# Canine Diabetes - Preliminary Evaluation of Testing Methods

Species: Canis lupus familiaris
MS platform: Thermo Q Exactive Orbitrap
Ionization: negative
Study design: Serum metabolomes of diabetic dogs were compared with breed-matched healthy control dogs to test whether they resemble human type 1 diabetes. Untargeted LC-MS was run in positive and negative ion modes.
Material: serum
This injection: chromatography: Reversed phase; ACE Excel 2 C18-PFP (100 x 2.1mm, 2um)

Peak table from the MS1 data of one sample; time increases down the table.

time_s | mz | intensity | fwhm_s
601 | 136.0516 | 1.9e5 | 1
601 | 131.0362 | 1.6e5 | 1
601 | 152.0466 | 1.5e5 | 1
601 | 111.0198 | 1.4e5 | 1
601 | 148.0516 | 1.4e5 | 1
601 | 134.0360 | 1.4e5 | 1
601 | 130.0410 | 1.3e5 | 3
601 | 110.0359 | 1.3e5 | 68
601 | 107.0249 | 1.2e5 | 1
601 | 108.0202 | 1.2e5 | 1
601 | 124.0516 | 1.2e5 | 46
601 | 125.0356 | 1.1e5 | 24
601 | 121.0519 | 1.0e5 | 3
601 | 132.0567 | 8.1e4 | 1
601 | 113.0355 | 8.1e4 | 40
601 | 175.0621 | 7.5e4 | 2
601 | 416.0934 | 3.2e5 | 3
602 | 152.0716 | 9.7e4 | 2
602 | 173.1181 | 4.5e5 | 3
602 | 271.0603 | 1.8e5 | 4
602 | 319.1297 | 4.7e5 | 3
602 | 419.0054 | 1.6e5 | 3
602 | 211.0974 | 1.0e5 | 2
602 | 498.2896 | 3.5e5 | 3
602 | 229.1442 | 8.1e4 | 2
603 | 232.1011 | 1.2e5 | 3
603 | 347.2437 | 2.4e5 | 2
604 | 405.1916 | 2.7e5 | 2
604 | 395.1627 | 1.8e5 | 2
604 | 473.1792 | 8.0e4 | 2
605 | 242.9433 | 5.1e5 | 83
605 | 253.0175 | 3.9e5 | 6
605 | 178.9489 | 1.0e5 | 83
605 | 146.9611 | 1.7e5 | 84
605 | 178.0509 | 1.7e5 | 2
605 | 166.9243 | 1.6e5 | 83
605 | 304.9138 | 1.1e5 | 50
605 | 232.9145 | 8.5e4 | 50
606 | 310.9308 | 1.1e5 | 50
606 | 357.1011 | 7.7e4 | 5
606 | 261.9847 | 4.0e5 | 5
607 | 215.0184 | 1.4e5 | 5
608 | 244.9948 | 1.3e5 | 5
608 | 281.0101 | 9.3e4 | 5
608 | 158.9785 | 1.8e5 | 83
608 | 253.0504 | 1.7e5 | 2
608 | 309.1014 | 1.1e5 | 5
608 | 485.1776 | 1.3e5 | 2
608 | 164.9569 | 8.5e4 | 83
608 | 175.9594 | 1.5e5 | 84
609 | 164.9272 | 4.8e5 | 83
609 | 391.1892 | 1.5e5 | 4
609 | 88.0036 | 1.2e5 | 59
610 | 276.1273 | 1.2e5 | 4
610 | 120.0568 | 1.0e5 | 80
611 | 349.0021 | 2.6e5 | 5
611 | 273.0880 | 9.9e4 | 2
612 | 239.0019 | 1.2e5 | 5
613 | 386.1642 | 1.6e5 | 2
613 | 269.1394 | 8.1e4 | 4
613 | 528.2939 | 7.5e4 | 2
613 | 409.2229 | 9.0e4 | 2
614 | 498.2896 | 2.8e5 | 5
614 | 347.2437 | 1.9e5 | 2
614 | 255.0662 | 8.9e4 | 2
614 | 227.0902 | 7.3e4 | 4
615 | 275.0231 | 2.9e5 | 5
616 | 138.0197 | 2.8e5 | 5
617 | 528.2940 | 7.6e4 | 2
617 | 259.0280 | 8.3e4 | 5
618 | 213.1132 | 2.9e5 | 3
618 | 319.1297 | 1.4e5 | 2
618 | 244.9947 | 8.3e4 | 5
619 | 215.0384 | 4.3e5 | 5
620 | 186.0559 | 4.2e5 | 2
620 | 437.2155 | 3.6e5 | 2
620 | 225.1131 | 1.8e5 | 2
620 | 169.0865 | 1.2e5 | 2
620 | 325.2018 | 7.5e4 | 2
620 | 405.2047 | 1.6e5 | 2
620 | 209.0853 | 1.2e5 | 5
622 | 264.0334 | 3.2e5 | 5
623 | 449.2756 | 1.3e5 | 2
623 | 375.1671 | 1.2e5 | 2
625 | 211.0975 | 1.2e5 | 3
625 | 229.0537 | 3.4e5 | 6
626 | 102.9566 | 4.9e5 | 51
626 | 367.2155 | 1.8e5 | 4
626 | 215.1286 | 5.7e5 | 2
626 | 248.1290 | 1.9e5 | 2
628 | 449.2756 | 6.1e5 | 2
628 | 439.2468 | 2.0e5 | 2
629 | 273.0492 | 1.2e5 | 2
629 | 253.1080 | 1.9e5 | 2
629 | 151.0400 | 1.5e5 | 3
631 | 301.0718 | 1.4e5 | 2
631 | 329.2332 | 2.6e5 | 3
631 | 353.2332 | 1.3e5 | 2
632 | 287.1398 | 2.0e5 | 2
632 | 181.0870 | 4.5e5 | 3
